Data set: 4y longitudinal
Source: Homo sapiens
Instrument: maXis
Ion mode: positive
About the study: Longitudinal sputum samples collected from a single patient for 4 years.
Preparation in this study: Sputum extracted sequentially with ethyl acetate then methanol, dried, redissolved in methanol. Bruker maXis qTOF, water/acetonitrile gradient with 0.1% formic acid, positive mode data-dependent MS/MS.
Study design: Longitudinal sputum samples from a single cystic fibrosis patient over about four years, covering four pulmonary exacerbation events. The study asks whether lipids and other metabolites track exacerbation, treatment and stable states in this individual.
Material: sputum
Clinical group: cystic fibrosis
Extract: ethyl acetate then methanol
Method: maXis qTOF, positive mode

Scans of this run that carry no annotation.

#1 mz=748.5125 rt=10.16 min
119.0864 172
120.9630 168
121.1010 194
129.0514 168
146.9792 184
149.1273 168
184.0720 333
194.1307 165
203.1508 165
203.1726 335
301.1401 697
301.2139 210
302.1448 172
335.2172 191
361.2754 999
362.2784 205
388.2643 500
467.5424 170
568.4850 260
569.4557 361
693.4966 180
746.8497 267

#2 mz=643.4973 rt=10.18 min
101.0723 488
127.1481 608
139.0903 655
196.0775 560
213.9345 519
248.1092 568
252.1058 456
262.0647 448
264.2709 735
279.1159 568
283.2491 527
283.2687 751
284.2669 999
301.1513 639
315.1869 504
330.2195 543
345.1108 551
356.2283 488
403.3585 495
475.3960 504
596.5496 631
599.5545 535

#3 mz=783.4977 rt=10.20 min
95.0868 58
124.9983 60
160.0710 88
161.1267 77
164.0093 58
177.1309 74
184.0743 999
185.0781 110
186.0769 67
191.0597 89
335.2247 74
359.1844 58
462.3386 76
623.4148 70
666.4844 164
667.4941 92
725.5603 211
726.5527 168
727.5767 61
781.1942 80
781.5499 58
781.6036 62

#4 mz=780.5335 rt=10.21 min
124.9983 54
146.9821 109
184.0741 999
186.0823 47
194.8934 46
247.1207 44
313.2909 55
355.9922 49
356.0692 46
371.0995 66
431.0901 46
579.3772 51
595.4728 60
597.5120 44
621.1332 47
666.4769 89
667.4901 51
720.4664 98
722.5598 44
725.5564 118
726.5568 100
778.5406 100

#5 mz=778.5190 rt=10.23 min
145.1055 76
146.9805 223
165.0931 94
184.0728 999
185.0783 150
226.9490 79
337.1568 75
347.2513 90
349.2715 72
357.2048 75
373.0892 69
374.0961 69
422.4029 74
431.0858 83
448.1016 72
496.3477 109
505.1137 69
595.4636 107
596.4783 102
719.4501 203
725.5719 70
726.5683 72

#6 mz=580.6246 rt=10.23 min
101.0694 174
164.9212 363
176.0660 160
208.8899 256
240.2689 244
254.2844 673
270.3220 169
276.1674 169
282.3176 999
283.3195 263
297.8565 148
326.3757 166
347.2492 157
450.3970 176
492.5492 401
493.4869 160
510.5727 204
548.5930 185
577.4308 235
578.4728 183
578.5172 199
580.6304 378

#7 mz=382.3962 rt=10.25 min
95.0848 82
122.0678 90
140.0463 89
140.1451 86
155.1609 83
156.1159 99
158.1531 999
159.1557 253
172.1463 97
259.1214 72
266.1392 68
278.1799 80
286.1689 82
295.8420 80
304.1379 99
310.1593 76
310.3071 65
315.2257 67
324.3251 149
327.3029 69
380.2821 91
380.3480 102

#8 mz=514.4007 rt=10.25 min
122.1030 189
131.0404 186
141.0764 183
172.0707 220
175.1042 202
183.1348 197
188.0320 189
216.0803 205
227.2485 178
235.1906 213
276.0880 210
296.3308 468
312.2919 194
336.8025 194
337.2932 250
353.8231 215
354.3185 999
355.3235 452
356.3169 205
410.4019 242
469.4041 178
471.4148 276

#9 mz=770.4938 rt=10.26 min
107.0881 188
120.9632 141
164.0087 999
184.0728 447
194.1667 151
196.1387 130
231.2040 128
255.2123 132
264.2754 149
289.1466 175
296.8244 164
300.9976 123
325.1482 145
442.0362 121
508.3405 134
521.5375 121
595.5058 147
626.5209 138
630.5152 149
729.4769 123
767.5988 227
770.5032 469

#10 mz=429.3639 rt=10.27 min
95.0840 59
135.0826 53
137.0954 62
139.0740 95
149.0951 118
151.0759 59
159.1169 92
163.1107 85
165.0911 999
166.0931 137
173.0988 55
173.1297 58
175.1124 91
177.0909 204
191.1068 152
201.1283 55
203.1045 50
205.1233 143
219.1386 58
233.1530 68
289.2165 55
303.2319 71

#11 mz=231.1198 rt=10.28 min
105.0425 154
105.0711 136
107.0587 349
121.0748 113
124.0852 169
131.0632 156
132.0827 167
135.0885 125
147.0859 113
148.0883 999
149.0730 249
150.0668 121
157.0739 129
161.0871 185
162.0922 187
170.0787 130
172.0871 259
174.1033 125
177.0856 119
189.1126 191
190.0952 130
229.0987 117

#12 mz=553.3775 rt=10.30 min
117.9685 223
123.0915 269
124.0877 602
142.9372 999
144.9426 163
155.1857 143
163.0022 148
230.2526 154
254.2855 355
282.3188 434
303.0224 146
313.1806 851
314.1777 227
357.2159 168
465.5201 154
481.3973 148
494.5575 148
535.5431 163
550.3654 154
550.6246 170
551.3524 289
553.3844 258

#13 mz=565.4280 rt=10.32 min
95.0867 350
97.0119 219
119.0856 212
132.1008 196
158.9106 288
206.0600 167
211.0909 163
218.0839 158
231.1796 174
254.2625 158
259.1596 161
268.3045 172
269.2875 163
280.2726 190
282.3140 999
348.3624 401
356.3441 172
406.3501 535
462.4207 245
510.5498 256
548.4171 190
562.6004 234

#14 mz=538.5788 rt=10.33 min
108.0800 153
110.0727 365
111.0913 420
116.0542 199
132.0999 157
170.0992 155
203.0457 187
206.0515 153
208.9068 165
216.9270 161
235.1904 212
254.2836 999
255.2896 290
282.2760 276
282.3131 516
323.3448 261
380.3345 297
396.4242 163
480.5760 163
481.5551 187
482.5231 172
483.5326 185

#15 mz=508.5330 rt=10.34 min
96.9179 210
113.1324 222
142.9360 417
163.1087 207
168.0723 247
178.9905 225
236.2371 308
241.0135 222
252.8733 213
254.2795 207
256.2596 271
264.2757 207
270.3232 229
327.1012 268
347.8047 213
371.7918 253
403.7897 280
407.8117 222
425.8298 265
469.3715 244
481.8595 259
506.5620 999

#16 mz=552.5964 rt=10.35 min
109.1015 232
124.0869 191
125.0856 272
142.9395 416
143.9436 186
227.2594 205
254.2840 514
255.2825 327
282.3150 999
283.3177 186
296.3325 210
313.1829 311
355.0656 201
423.4941 217
464.5192 198
482.5194 344
494.5656 602
495.5761 390
520.5870 311
550.5818 205
550.6246 390
552.6002 208

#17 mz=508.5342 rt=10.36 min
124.0884 287
126.1233 310
236.2348 976
237.2442 387
238.2437 294
241.1558 275
242.2819 263
254.2524 287
254.2858 744
264.2638 787
281.8131 263
282.3106 256
284.2976 306
285.2850 263
320.7996 341
331.8019 252
389.8096 263
414.3415 252
454.4974 372
482.8294 275
506.4281 263
506.5607 999

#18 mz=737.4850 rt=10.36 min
137.0204 166
148.9872 180
164.9231 157
184.0735 999
185.0665 161
193.1568 159
196.8634 150
297.2219 152
307.1204 171
330.2448 129
414.2248 155
460.4078 131
480.5558 136
481.5457 134
494.5725 256
495.5889 145
499.0189 178
519.0930 168
556.3414 148
599.5038 191
605.8514 150
690.4209 224

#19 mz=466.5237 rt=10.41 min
125.0850 155
133.0924 244
135.0080 175
141.1262 161
179.0706 195
185.9739 235
196.1668 164
205.1310 146
214.2531 189
223.2054 143
242.2847 172
244.2647 999
245.2302 164
270.3108 143
281.1028 143
291.1960 155
307.2739 146
419.3035 164
419.3966 227
420.4519 195
425.3340 149
426.3556 175

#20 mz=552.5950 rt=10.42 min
124.0840 199
125.0805 241
142.9369 250
158.0723 167
170.1929 216
196.8692 190
218.0901 185
228.1217 165
232.8943 181
248.2504 195
254.2821 677
282.3152 922
283.3166 241
319.0927 195
327.3391 162
380.4453 183
464.5086 204
464.5433 169
494.5659 999
494.8395 206
495.5673 299
550.6233 331

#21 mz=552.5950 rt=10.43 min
119.0920 152
126.1300 216
131.0564 209
139.1466 182
142.9367 254
172.0760 170
205.1024 179
254.2884 350
255.2906 307
264.2653 452
282.3159 588
283.3258 184
343.2186 157
377.3411 173
378.4195 154
464.5143 529
465.5546 159
492.5464 216
494.5654 999
494.6977 154
495.5674 279
550.4993 164

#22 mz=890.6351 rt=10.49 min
216.9171 220
231.1557 220
264.2726 445
265.2646 177
282.2782 191
283.2880 188
361.2862 174
436.2823 194
494.5645 539
495.5706 448
503.9034 225
507.6909 185
518.5452 183
530.5109 200
530.5372 263
548.5374 999
549.5429 545
550.5527 371
566.5554 205
583.5286 362
585.5321 597
830.5884 197

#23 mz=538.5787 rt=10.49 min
135.1163 105
137.1299 100
201.0367 226
238.2468 122
242.2780 107
250.2529 182
254.2878 568
262.2532 999
262.2901 111
263.2541 259
280.2628 259
282.2773 138
282.3133 387
283.3105 130
327.2958 157
367.2876 102
400.1866 107
443.3919 130
482.5324 179
483.5300 132
484.5481 157
492.5613 185

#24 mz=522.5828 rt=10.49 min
97.0688 182
165.1135 172
184.0806 161
198.2217 201
217.1602 208
227.2606 151
254.2860 999
260.9459 153
268.2975 463
282.3137 420
283.3172 151
294.2813 208
299.2341 158
426.4827 180
435.3400 170
444.3386 163
479.8588 175
481.8121 213
492.5550 288
506.5491 146
519.5480 149
520.5778 798

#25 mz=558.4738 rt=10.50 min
90.9790 510
128.0217 627
133.1015 659
152.0928 733
158.9669 659
165.1059 616
216.9200 531
236.2408 574
264.2678 563
268.2617 701
294.9434 638
307.1204 797
310.3100 648
339.3252 701
343.2186 786
351.3181 776
365.2729 999
396.3535 521
455.2898 648
459.4187 638
495.5649 861
556.9326 648

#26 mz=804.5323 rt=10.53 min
124.0872 157
125.0050 117
139.1256 83
146.9823 115
184.0737 999
195.1711 89
264.8987 73
293.1741 71
313.2840 76
388.2961 72
440.9505 93
473.4217 78
484.8198 77
487.4194 72
494.5674 254
495.5671 165
515.4758 73
525.3275 72
596.6376 71
621.4803 132
745.4891 137
748.4945 84

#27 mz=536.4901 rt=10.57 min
101.0689 77
125.0939 61
162.0114 71
169.0742 63
193.1873 58
250.2535 135
251.2558 70
252.2671 62
254.2848 248
262.2533 999
262.3097 59
263.2577 114
264.2646 115
280.2301 64
280.2639 140
282.3128 199
283.3174 62
329.2090 54
332.6523 69
409.2024 61
492.5518 97
533.4489 79

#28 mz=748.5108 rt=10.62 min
95.0847 51
121.1004 64
123.1151 53
131.0850 56
133.0978 47
135.1149 75
145.1009 47
157.1059 49
279.2670 128
359.2566 238
360.2612 50
361.2743 175
362.2784 58
364.2604 311
365.2642 107
385.2734 999
386.2781 405
387.2792 51
390.2766 45
438.2986 46
607.5051 86
609.5188 81

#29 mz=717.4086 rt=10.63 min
151.1160 179
164.0080 86
184.0727 652
194.1668 97
264.2744 80
265.2547 95
314.2524 72
331.2901 75
337.2737 73
338.2859 77
363.2921 68
448.9021 72
449.4584 96
461.2874 70
497.2792 999
498.2824 250
499.2875 109
499.5568 68
538.3075 104
653.5015 77
665.4290 78
697.5984 72

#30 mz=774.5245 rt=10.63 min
95.0857 135
117.0762 190
121.1023 179
142.0323 160
149.1378 329
177.1337 140
178.0264 135
184.0729 165
185.1369 140
189.1735 167
198.0902 135
305.2810 152
316.2938 182
359.2614 425
360.2593 144
361.2729 999
385.2750 395
387.2947 137
390.2732 220
414.2941 160
633.5289 163
719.4747 156
